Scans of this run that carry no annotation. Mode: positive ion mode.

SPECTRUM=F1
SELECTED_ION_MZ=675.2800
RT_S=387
#mz, relative abundance
333.0843, 7
389.1472, 13
507.0930, 10
562.1618, 11
563.1563, 81
618.2250, 12
619.2189, 100
675.2830, 36
END

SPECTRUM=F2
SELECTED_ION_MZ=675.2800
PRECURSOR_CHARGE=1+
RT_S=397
#mz, relative abundance
200.9898, 5
333.0846, 15
389.1477, 17
507.0939, 21
562.1624, 13
563.1567, 100
618.2255, 8
619.2197, 71
675.2837, 14
END

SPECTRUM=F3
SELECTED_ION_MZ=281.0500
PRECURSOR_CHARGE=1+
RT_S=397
#mz, relative abundance
123.0931, 5
149.0493, 6
193.1314, 6
205.0429, 6
206.1575, 7
207.0974, 11
221.1450, 11
235.2319, 10
239.1477, 8
245.1285, 27
246.3066, 7
262.1507, 5
263.1955, 100
264.2553, 20
END

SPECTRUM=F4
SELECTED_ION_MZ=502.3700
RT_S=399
#mz, relative abundance
361.2559, 39
484.5905, 11
485.3511, 100
END

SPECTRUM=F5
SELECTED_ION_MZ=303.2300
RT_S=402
#mz, relative abundance
179.1653, 4
215.1674, 8
233.2297, 4
243.2345, 9
245.1859, 8
247.1920, 7
257.1932, 14
259.2911, 5
261.1967, 5
267.2419, 11
275.2278, 9
285.2046, 100
285.9007, 5
END

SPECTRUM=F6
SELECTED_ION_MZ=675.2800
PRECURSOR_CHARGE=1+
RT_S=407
#mz, relative abundance
200.9897, 5
333.0842, 14
389.1473, 17
507.0932, 22
562.1619, 15
563.1564, 100
618.2247, 9
619.2193, 67
675.2832, 13
END

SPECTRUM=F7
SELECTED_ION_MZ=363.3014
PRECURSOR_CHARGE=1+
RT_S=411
#mz, relative abundance
89.1133, 7
133.1126, 9
177.1774, 10
195.0445, 38
257.3229, 12
287.1900, 11
303.1695, 35
305.2321, 8
307.1119, 24
321.2420, 10
327.2458, 16
331.2969, 10
345.2495, 100
346.2224, 32
END

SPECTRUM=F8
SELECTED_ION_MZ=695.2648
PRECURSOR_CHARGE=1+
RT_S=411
#mz, relative abundance
427.1429, 6
428.1467, 1
489.0987, 4
639.2035, 13
640.2071, 2
695.2663, 100
END

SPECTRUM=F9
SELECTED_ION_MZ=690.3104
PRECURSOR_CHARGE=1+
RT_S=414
#mz, relative abundance
504.3538, 9
505.2072, 30
506.1364, 30
553.5098, 8
571.3660, 6
613.3141, 52
630.1704, 13
631.3463, 12
647.4787, 16
654.3881, 6
655.4183, 10
671.7201, 11
672.5435, 99
673.5087, 100
END

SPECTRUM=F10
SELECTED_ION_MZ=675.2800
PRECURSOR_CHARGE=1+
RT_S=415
#mz, relative abundance
200.9898, 5
333.0846, 15
389.1476, 18
507.0936, 22
561.1589, 4
562.1623, 15
563.1569, 100
618.2252, 9
619.2198, 69
675.2839, 14
END

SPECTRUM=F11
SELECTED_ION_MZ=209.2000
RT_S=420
#mz, relative abundance
121.1142, 8
135.1790, 6
139.1082, 22
149.0332, 45
151.1532, 8
152.1185, 7
153.1992, 7
163.1937, 8
166.9988, 36
182.2283, 24
191.1424, 100
END

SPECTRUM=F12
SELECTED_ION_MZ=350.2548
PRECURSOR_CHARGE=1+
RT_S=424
#mz, relative abundance
115.0940, 14
133.1048, 7
143.0892, 16
171.1204, 100
218.1578, 7
350.2552, 9
END

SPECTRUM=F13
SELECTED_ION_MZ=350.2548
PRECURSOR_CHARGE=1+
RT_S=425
#mz, relative abundance
143.1443, 5
144.1445, 5
171.1184, 100
218.1234, 89
332.2906, 8
333.2580, 9
350.2539, 17
END

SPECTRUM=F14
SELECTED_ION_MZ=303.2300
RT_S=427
#mz, relative abundance
135.1089, 5
177.1718, 4
195.1635, 12
215.1957, 6
233.2217, 4
243.2940, 10
245.1953, 16
247.2084, 6
257.2427, 18
259.2440, 4
261.3122, 5
267.2052, 8
275.2418, 54
285.2298, 100
END

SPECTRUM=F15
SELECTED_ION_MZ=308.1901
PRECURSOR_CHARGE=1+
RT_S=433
#mz, relative abundance
102.0903, 4
129.1212, 17
171.1142, 25
176.1092, 37
218.1005, 23
267.1731, 100
272.2778, 7
285.0861, 15
289.2540, 5
290.2337, 42
291.2728, 5
END

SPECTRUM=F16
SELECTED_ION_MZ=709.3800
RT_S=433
#mz, relative abundance
184.0738, 100
222.0412, 12
256.1024, 11
267.8556, 10
481.1856, 14
562.6003, 10
563.1486, 14
591.8923, 11
597.1188, 30
611.2095, 10
651.3277, 14
653.1769, 38
665.6594, 48
691.4654, 12
END

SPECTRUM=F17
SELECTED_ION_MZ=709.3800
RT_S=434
#mz, relative abundance
481.2753, 41
624.6669, 22
633.7989, 26
649.3073, 84
650.5478, 28
651.4340, 67
652.3672, 22
653.2224, 96
665.6518, 60
666.5238, 22
673.2943, 35
690.7482, 32
691.5087, 100
692.4539, 92
END

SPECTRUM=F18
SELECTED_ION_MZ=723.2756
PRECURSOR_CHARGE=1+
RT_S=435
#mz, relative abundance
367.0390, 23
423.0980, 9
437.1144, 20
611.1218, 5
667.2205, 100
END

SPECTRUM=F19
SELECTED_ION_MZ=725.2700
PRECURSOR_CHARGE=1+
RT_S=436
#mz, relative abundance
189.0318, 8
245.0947, 18
311.0013, 7
312.9982, 30
367.0641, 18
368.0676, 15
369.0611, 100
383.0768, 10
437.1424, 8
438.1461, 11
439.1396, 63
613.1500, 6
669.2123, 11
725.2758, 6
END

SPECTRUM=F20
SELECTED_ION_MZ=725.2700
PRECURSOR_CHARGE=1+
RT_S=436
#mz, relative abundance
369.0493, 24
425.1014, 8
439.1138, 19
613.1361, 5
668.2682, 19
669.2029, 100
END

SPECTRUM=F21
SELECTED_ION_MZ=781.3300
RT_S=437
#mz, relative abundance
696.2336, 5
721.4021, 6
723.2494, 100
763.4437, 11
764.5718, 4
END

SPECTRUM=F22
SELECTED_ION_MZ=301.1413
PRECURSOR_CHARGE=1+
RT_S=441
#mz, relative abundance
213.1595, 2
217.2224, 4
231.1669, 3
240.2510, 7
241.1973, 4
243.2415, 3
245.2681, 3
255.3076, 8
259.2157, 6
265.2116, 2
273.2638, 8
283.2761, 32
284.1511, 2
301.1454, 100
END

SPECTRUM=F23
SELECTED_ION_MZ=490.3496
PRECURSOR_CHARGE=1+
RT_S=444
#mz, relative abundance
321.2851, 8
405.2549, 8
413.2390, 16
429.5134, 13
430.2642, 17
431.0775, 13
432.2388, 15
454.0930, 17
455.2680, 30
471.5375, 21
472.3387, 52
473.2903, 100
481.5682, 18
490.3527, 76
END

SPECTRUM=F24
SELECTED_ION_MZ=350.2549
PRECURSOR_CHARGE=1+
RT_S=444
#mz, relative abundance
115.0940, 14
133.1048, 8
143.0892, 16
171.1205, 100
218.1578, 7
350.2543, 8
END

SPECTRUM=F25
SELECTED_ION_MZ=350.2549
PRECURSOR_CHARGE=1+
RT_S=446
#mz, relative abundance
143.0442, 5
144.1245, 6
171.0846, 100
218.0995, 94
332.2440, 6
333.2373, 12
END

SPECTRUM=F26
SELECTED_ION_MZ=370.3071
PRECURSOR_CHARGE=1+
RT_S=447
#mz, relative abundance
86.0661, 2
132.0235, 37
227.1296, 3
310.2086, 19
311.1709, 11
324.3175, 7
328.2992, 3
329.1069, 2
334.1559, 2
352.2970, 22
353.1794, 10
355.0949, 3
362.3089, 3
370.3048, 100
END

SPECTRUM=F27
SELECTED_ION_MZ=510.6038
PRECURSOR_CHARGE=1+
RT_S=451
#mz, relative abundance
133.0845, 6
134.0908, 5
162.1111, 9
163.1173, 51
164.1235, 32
191.0903, 41
192.0963, 100
193.1024, 36
210.1293, 72
END

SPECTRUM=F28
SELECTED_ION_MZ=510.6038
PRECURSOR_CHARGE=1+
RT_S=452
#mz, relative abundance
163.1296, 11
191.1496, 17
192.1022, 36
193.1136, 13
209.1675, 6
210.1274, 100
211.1039, 6
463.6736, 23
491.6729, 40
493.4864, 4
END

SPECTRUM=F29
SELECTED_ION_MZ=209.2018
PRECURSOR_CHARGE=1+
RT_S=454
#mz, relative abundance
135.1280, 5
139.1367, 25
149.0791, 43
151.1213, 6
152.1868, 14
153.1485, 9
163.2018, 9
167.1028, 36
181.1689, 8
191.1089, 100
192.2095, 9
END

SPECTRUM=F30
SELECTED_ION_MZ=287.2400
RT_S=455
#mz, relative abundance
163.1101, 8
177.1783, 4
203.1687, 5
213.1964, 6
215.1687, 9
217.1245, 5
227.1952, 7
229.1884, 9
231.1440, 17
243.2030, 5
245.1536, 6
259.2342, 41
269.2314, 100
END

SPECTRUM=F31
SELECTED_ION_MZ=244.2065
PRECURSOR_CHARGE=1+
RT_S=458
#mz, relative abundance
123.0711, 3
125.0877, 2
149.0697, 2
167.1784, 8
181.1999, 3
185.2109, 2
201.2396, 2
216.1045, 5
226.2599, 35
227.1563, 18
244.2075, 100
END

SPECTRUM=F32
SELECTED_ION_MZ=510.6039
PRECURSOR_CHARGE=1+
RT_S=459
#mz, relative abundance
133.0846, 6
134.0908, 4
162.1112, 9
163.1174, 50
164.1236, 31
191.0904, 41
192.0965, 100
193.1025, 36
210.1294, 74
END

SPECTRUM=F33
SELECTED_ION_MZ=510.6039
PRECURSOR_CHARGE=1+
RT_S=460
#mz, relative abundance
163.1013, 13
191.0927, 17
192.0704, 36
193.0795, 14
209.1071, 6
210.1013, 100
211.1022, 7
464.5527, 34
490.7957, 5
492.5480, 61
493.3208, 10
END

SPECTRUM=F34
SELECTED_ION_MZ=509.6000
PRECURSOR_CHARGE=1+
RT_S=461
#mz, relative abundance
133.0846, 8
162.1112, 28
163.1174, 54
164.1236, 21
190.0841, 8
191.0903, 78
192.0964, 100
193.1025, 22
209.1230, 44
210.1294, 46
END

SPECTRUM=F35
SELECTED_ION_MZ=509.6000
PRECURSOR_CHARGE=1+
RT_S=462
#mz, relative abundance
162.1025, 11
163.0796, 14
190.0575, 5
191.0694, 36
192.0791, 41
193.0967, 10
209.1061, 76
210.0785, 82
211.1086, 4
463.5565, 57
490.5863, 44
491.5417, 100
END

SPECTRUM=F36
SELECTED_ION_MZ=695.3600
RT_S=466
#mz, relative abundance
637.3686, 58
638.4828, 6
656.7138, 6
658.5709, 7
659.8210, 6
677.5678, 5
686.6409, 100
687.5172, 33
END

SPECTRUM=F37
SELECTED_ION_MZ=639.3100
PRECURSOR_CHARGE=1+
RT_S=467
#mz, relative abundance
393.0878, 5
394.0910, 8
395.0930, 7
526.1852, 15
527.1880, 30
582.2487, 26
583.2509, 100
639.3143, 15
END

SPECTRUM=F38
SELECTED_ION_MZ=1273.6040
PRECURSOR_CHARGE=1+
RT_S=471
#mz, relative abundance
393.0859, 14
525.1868, 22
581.2441, 100
637.3076, 26
END

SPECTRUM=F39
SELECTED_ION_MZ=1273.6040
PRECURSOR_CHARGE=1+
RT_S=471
#mz, relative abundance
525.1667, 11
581.2393, 36
637.3058, 100
END

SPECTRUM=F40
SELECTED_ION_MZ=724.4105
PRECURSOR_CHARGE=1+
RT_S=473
#mz, relative abundance
232.2043, 13
340.2501, 11
565.4866, 11
571.5055, 10
593.5068, 13
637.4105, 22
638.3751, 100
664.5950, 10
690.5179, 28
692.3918, 20
694.4460, 11
706.8241, 26
707.5609, 20
715.5092, 14
END

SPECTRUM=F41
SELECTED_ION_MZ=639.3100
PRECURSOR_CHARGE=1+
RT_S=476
#mz, relative abundance
393.0876, 4
394.0909, 8
395.0930, 7
526.1852, 15
527.1877, 33
582.2483, 23
583.2506, 100
639.3143, 16
END

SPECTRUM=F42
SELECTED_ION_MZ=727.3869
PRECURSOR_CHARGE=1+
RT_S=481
#mz, relative abundance
313.1210, 8
369.1840, 37
370.1862, 4
557.2088, 20
613.2711, 77
614.2743, 13
669.3342, 100
670.3375, 26
727.3885, 5
END

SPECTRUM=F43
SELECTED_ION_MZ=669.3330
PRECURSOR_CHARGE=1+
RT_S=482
#mz, relative abundance
181.0272, 23
245.0955, 9
283.1112, 14
313.1220, 35
314.1257, 5
369.1851, 100
370.1881, 19
501.1474, 4
557.2099, 50
558.2135, 13
613.2731, 80
614.2773, 25
669.3368, 34
END

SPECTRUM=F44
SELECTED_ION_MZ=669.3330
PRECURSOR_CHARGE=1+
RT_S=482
#mz, relative abundance
370.0069, 23
557.8860, 33
613.1957, 72
613.8437, 100
END

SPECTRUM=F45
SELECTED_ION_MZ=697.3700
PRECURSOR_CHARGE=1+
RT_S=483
#mz, relative abundance
567.4866, 6
582.0281, 6
609.4124, 7
625.8660, 69
626.5380, 41
637.3632, 100
638.3901, 6
639.3002, 9
641.4358, 7
659.3841, 7
662.6508, 6
679.4813, 14
680.5936, 6
689.1413, 57
END

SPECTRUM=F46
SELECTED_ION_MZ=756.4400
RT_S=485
#mz, relative abundance
369.1862, 16
557.2066, 10
613.2715, 36
669.3353, 100
756.4380, 15
END

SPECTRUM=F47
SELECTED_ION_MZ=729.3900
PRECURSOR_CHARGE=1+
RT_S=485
#mz, relative abundance
363.3723, 6
369.1837, 39
370.1879, 44
371.1895, 8
557.2034, 23
558.2061, 28
613.2722, 31
614.2747, 98
615.2770, 44
622.4080, 7
669.3313, 17
670.3364, 100
671.3397, 75
678.5187, 6
END

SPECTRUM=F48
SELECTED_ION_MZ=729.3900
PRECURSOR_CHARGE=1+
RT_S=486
#mz, relative abundance
669.4116, 19
670.3758, 100
671.3369, 19
END

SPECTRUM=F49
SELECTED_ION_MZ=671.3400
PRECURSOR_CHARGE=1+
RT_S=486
#mz, relative abundance
181.0267, 29
283.1105, 11
313.1211, 27
314.1246, 25
369.1841, 66
370.1872, 99
371.1898, 37
557.2088, 13
558.2120, 58
559.2143, 38
613.2700, 12
614.2747, 100
615.2770, 81
671.3400, 45
END

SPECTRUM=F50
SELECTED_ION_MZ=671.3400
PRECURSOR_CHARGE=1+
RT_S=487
#mz, relative abundance
369.1938, 4
370.1929, 5
558.2110, 6
613.6310, 20
614.3510, 100
615.2807, 34
END

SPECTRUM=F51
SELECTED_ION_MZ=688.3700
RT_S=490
#mz, relative abundance
130.0806, 21
184.0734, 100
220.7920, 25
375.8137, 26
461.3355, 27
529.5320, 28
579.9563, 27
END

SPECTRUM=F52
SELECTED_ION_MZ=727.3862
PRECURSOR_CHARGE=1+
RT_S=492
#mz, relative abundance
175.8255, 5
181.9838, 4
187.1124, 5
236.2799, 4
239.8105, 5
302.3692, 4
361.0250, 5
369.1830, 28
370.1417, 5
533.7397, 5
557.2116, 12
613.2703, 80
634.0406, 5
669.3347, 100
END

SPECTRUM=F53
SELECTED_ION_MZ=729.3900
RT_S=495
#mz, relative abundance
669.3937, 15
670.3643, 100
671.3365, 58
END

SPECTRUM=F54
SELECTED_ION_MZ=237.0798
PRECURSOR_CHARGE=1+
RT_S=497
#mz, relative abundance
104.1294, 21
135.1362, 4
149.1630, 6
153.0956, 5
177.1469, 11
179.2178, 12
191.2391, 8
195.1121, 4
219.1369, 100
220.0304, 6
END

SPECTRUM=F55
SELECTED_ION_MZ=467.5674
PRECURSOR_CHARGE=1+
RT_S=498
#mz, relative abundance
120.0299, 17
121.0362, 21
167.0813, 100
168.0324, 4
448.9146, 8
449.5457, 32
END

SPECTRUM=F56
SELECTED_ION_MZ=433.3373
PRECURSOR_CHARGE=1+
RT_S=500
#mz, relative abundance
133.1086, 16
162.1111, 19
163.1173, 65
164.1012, 4
191.1124, 8
204.0998, 6
205.1059, 100
206.1120, 97
223.1388, 60
372.3104, 6
373.3164, 23
END

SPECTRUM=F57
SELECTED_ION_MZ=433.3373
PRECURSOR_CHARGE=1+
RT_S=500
#mz, relative abundance
133.0859, 6
205.0885, 13
206.0800, 12
223.0641, 100
372.3173, 5
373.2936, 15
400.3248, 21
401.2922, 60
414.3664, 11
415.3749, 28
END

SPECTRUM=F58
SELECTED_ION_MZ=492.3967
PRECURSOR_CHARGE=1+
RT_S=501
#mz, relative abundance
407.1117, 22
429.1920, 28
432.2088, 34
433.1245, 43
434.2435, 34
447.2395, 75
455.3480, 17
456.2955, 34
457.2992, 35
473.5023, 39
474.3849, 81
475.3340, 100
483.5048, 46
484.4424, 25
END

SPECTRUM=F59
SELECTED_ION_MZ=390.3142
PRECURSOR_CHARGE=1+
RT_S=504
#mz, relative abundance
336.3560, 100
354.3233, 49
372.2877, 36
END

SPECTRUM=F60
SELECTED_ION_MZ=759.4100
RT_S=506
#mz, relative abundance
241.0634, 6
245.0945, 9
371.1989, 6
401.2101, 100
402.2131, 12
701.3589, 44
702.3637, 11
END

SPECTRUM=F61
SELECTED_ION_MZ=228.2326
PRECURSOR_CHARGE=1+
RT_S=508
#mz, relative abundance
102.0629, 17
168.1531, 6
170.1556, 10
193.1657, 58
210.1661, 24
211.1298, 100
END

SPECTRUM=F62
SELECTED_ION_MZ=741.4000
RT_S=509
#mz, relative abundance
369.1840, 10
627.2864, 33
683.3491, 100
684.3521, 7
END

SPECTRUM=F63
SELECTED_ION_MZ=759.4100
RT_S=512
#mz, relative abundance
241.0630, 6
245.0943, 9
283.2637, 10
371.1999, 5
401.2099, 100
701.3593, 40
END

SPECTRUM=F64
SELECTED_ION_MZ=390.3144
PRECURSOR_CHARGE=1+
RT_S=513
#mz, relative abundance
336.3214, 100
354.3088, 47
372.2554, 33
END

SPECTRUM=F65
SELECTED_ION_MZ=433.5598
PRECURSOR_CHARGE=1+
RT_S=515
#mz, relative abundance
114.0666, 4
133.0835, 100
133.1083, 14
END

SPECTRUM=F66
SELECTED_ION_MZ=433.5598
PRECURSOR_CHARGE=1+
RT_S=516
#mz, relative abundance
133.0944, 100
414.8667, 6
END

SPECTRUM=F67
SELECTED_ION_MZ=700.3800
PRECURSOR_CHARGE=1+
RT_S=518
#mz, relative abundance
401.1871, 95
433.3345, 6
588.1080, 10
615.1976, 6
623.4154, 4
640.2220, 7
641.3818, 7
642.4726, 5
643.4719, 10
644.2955, 100
645.2737, 19
668.3286, 4
682.2228, 50
683.3972, 39
END

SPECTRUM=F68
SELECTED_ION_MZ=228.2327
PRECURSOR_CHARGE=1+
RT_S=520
#mz, relative abundance
102.1234, 27
128.1349, 7
129.1671, 5
144.1353, 9
156.0840, 5
158.2068, 6
169.1713, 15
170.1653, 13
175.1870, 45
182.1838, 15
192.2392, 15
193.1852, 94
210.2049, 54
211.1396, 100
END

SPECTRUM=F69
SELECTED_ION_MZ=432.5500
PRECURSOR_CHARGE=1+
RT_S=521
#mz, relative abundance
114.1551, 5
133.0577, 100
415.2849, 27
END

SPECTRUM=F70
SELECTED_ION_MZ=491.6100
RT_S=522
#mz, relative abundance
403.2887, 6
406.2943, 5
431.2037, 17
432.2423, 14
435.1967, 5
445.1501, 4
448.0947, 4
455.3496, 5
456.3732, 8
473.2872, 37
474.4283, 34
475.0627, 45
476.0346, 26
483.0030, 100
END

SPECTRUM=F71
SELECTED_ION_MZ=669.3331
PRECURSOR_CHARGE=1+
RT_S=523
#mz, relative abundance
181.0267, 20
245.0947, 8
283.1103, 13
313.1210, 32
369.1839, 100
501.1462, 4
557.2078, 58
613.2709, 93
669.3343, 41
END

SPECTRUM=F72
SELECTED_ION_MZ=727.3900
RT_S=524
#mz, relative abundance
427.0985, 6
541.2782, 6
636.1272, 7
651.2999, 7
653.2068, 4
661.4850, 4
667.3903, 19
669.4501, 100
671.3076, 11
683.1827, 6
684.0463, 4
691.0165, 10
701.2050, 7
END

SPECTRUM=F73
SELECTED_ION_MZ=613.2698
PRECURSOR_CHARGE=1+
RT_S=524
#mz, relative abundance
181.0267, 9
189.0318, 5
227.0477, 6
245.0947, 9
283.1103, 13
313.1210, 100
369.1841, 26
501.1458, 8
557.2079, 67
613.2712, 25
END

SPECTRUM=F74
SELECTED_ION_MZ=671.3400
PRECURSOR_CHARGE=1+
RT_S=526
#mz, relative abundance
181.0267, 28
283.1102, 11
313.1210, 25
314.1245, 25
369.1841, 72
370.1872, 100
371.1897, 37
557.2088, 13
558.2120, 55
559.2143, 41
613.2697, 13
614.2745, 100
615.2770, 87
671.3401, 49
END

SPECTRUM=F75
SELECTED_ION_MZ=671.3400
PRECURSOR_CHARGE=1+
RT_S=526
#mz, relative abundance
369.1967, 5
370.1792, 6
558.2048, 6
613.5518, 19
614.3134, 100
615.1703, 64
END

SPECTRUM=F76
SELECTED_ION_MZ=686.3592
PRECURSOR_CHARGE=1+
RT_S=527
#mz, relative abundance
343.0695, 8
431.1421, 11
439.3548, 7
477.3287, 11
605.2875, 6
625.3933, 7
626.4467, 12
628.7000, 8
630.4309, 8
648.0502, 7
651.4324, 10
652.5921, 7
668.3130, 52
669.4494, 100
END

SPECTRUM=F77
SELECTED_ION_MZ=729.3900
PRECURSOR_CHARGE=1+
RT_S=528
#mz, relative abundance
613.3057, 9
614.3182, 5
669.4426, 41
670.3859, 52
671.3459, 100
712.6382, 4
END

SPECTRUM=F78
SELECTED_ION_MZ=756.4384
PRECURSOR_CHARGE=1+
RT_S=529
#mz, relative abundance
538.1056, 10
613.3715, 16
668.6375, 10
669.3635, 100
670.3989, 7
671.3557, 7
696.4489, 8
697.3928, 12
698.3982, 7
713.4195, 17
737.6136, 7
738.5566, 11
739.5461, 6
747.5994, 9
END

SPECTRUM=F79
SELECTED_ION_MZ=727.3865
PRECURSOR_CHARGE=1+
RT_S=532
#mz, relative abundance
179.0626, 12
477.3393, 9
494.4167, 16
537.1190, 9
580.3043, 9
629.0771, 27
642.8081, 25
668.6576, 14
669.4010, 100
684.4405, 9
692.5797, 11
701.5666, 31
709.4390, 10
710.6409, 16
END

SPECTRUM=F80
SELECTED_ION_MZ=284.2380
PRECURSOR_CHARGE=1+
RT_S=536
#mz, relative abundance
123.1437, 1
196.1074, 1
200.1725, 1
210.1325, 1
224.1741, 11
226.1851, 1
227.1710, 1
241.1486, 1
248.2942, 3
249.1946, 1
256.1549, 2
266.1826, 13
267.1992, 6
284.2370, 100
END

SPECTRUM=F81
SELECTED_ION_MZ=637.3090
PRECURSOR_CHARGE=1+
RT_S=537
#mz, relative abundance
337.0249, 7
353.1887, 10
393.0876, 17
469.1183, 4
525.1801, 39
581.2421, 100
END

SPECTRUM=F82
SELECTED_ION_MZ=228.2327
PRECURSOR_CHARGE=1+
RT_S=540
#mz, relative abundance
88.1174, 23
116.0619, 13
168.2151, 10
169.1545, 7
170.1698, 31
186.1424, 4
193.2417, 100
210.1665, 30
211.2183, 90
END

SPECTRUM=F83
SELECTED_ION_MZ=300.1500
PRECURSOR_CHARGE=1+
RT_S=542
#mz, relative abundance
239.8772, 3
241.1616, 2
242.1841, 3
258.9667, 2
265.0803, 2
282.2350, 12
283.2270, 51
300.1502, 100
END

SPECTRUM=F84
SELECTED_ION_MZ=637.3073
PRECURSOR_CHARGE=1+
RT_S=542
#mz, relative abundance
337.0251, 7
353.1889, 10
393.0880, 16
469.1186, 5
525.1807, 40
581.2429, 100
END

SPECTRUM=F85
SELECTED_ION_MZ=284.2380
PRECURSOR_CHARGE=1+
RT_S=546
#mz, relative abundance
123.1230, 8
178.2122, 8
200.0641, 13
222.1000, 8
224.1718, 95
226.0832, 18
229.2355, 9
234.1855, 17
243.1375, 14
248.2992, 13
249.1167, 27
252.1629, 47
266.1504, 100
267.1661, 70
END

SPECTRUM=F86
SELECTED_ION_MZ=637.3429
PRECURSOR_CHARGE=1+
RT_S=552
#mz, relative abundance
165.0317, 14
241.0634, 8
297.1260, 13
353.1889, 100
393.0880, 6
525.1603, 8
525.2262, 22
581.2153, 14
581.2877, 90
637.3450, 98
END

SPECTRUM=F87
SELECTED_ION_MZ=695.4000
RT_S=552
#mz, relative abundance
353.1882, 7
581.2816, 18
637.3438, 100
695.3962, 42
END

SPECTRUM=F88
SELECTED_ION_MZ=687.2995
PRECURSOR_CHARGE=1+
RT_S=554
#mz, relative abundance
198.9929, 21
331.0871, 27
387.1503, 69
519.1118, 15
575.1747, 82
631.2374, 100
687.3005, 23
END

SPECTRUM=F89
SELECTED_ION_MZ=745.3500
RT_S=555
#mz, relative abundance
459.0287, 8
616.7115, 9
660.2376, 20
685.4113, 27
686.4404, 13
687.2589, 23
689.3404, 10
701.3689, 25
702.4825, 72
706.6570, 9
709.1550, 10
726.0186, 8
727.4637, 100
728.5501, 85
END

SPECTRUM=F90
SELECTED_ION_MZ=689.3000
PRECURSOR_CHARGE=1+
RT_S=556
#mz, relative abundance
198.9929, 10
200.9898, 22
331.0873, 6
332.0909, 7
333.0846, 28
387.1506, 12
388.1540, 16
389.1478, 68
521.1097, 17
576.1786, 22
577.1725, 89
632.2413, 22
633.2359, 100
689.2993, 19
END

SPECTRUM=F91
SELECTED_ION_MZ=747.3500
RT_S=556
#mz, relative abundance
491.2493, 9
547.4289, 16
618.5281, 9
669.5677, 12
686.3638, 10
687.3766, 71
688.4343, 37
689.3910, 22
703.6085, 15
711.4581, 14
728.4590, 14
729.5522, 85
730.4972, 100
739.2318, 40
END

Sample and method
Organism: Homo sapiens
Mass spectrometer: LTQ Velos ETD
Preparation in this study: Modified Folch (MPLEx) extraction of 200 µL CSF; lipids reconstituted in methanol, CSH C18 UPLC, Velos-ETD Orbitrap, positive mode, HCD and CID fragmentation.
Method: lipidomics LC-MS/MS positive mode
Clinical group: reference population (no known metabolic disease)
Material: cerebrospinal fluid
Data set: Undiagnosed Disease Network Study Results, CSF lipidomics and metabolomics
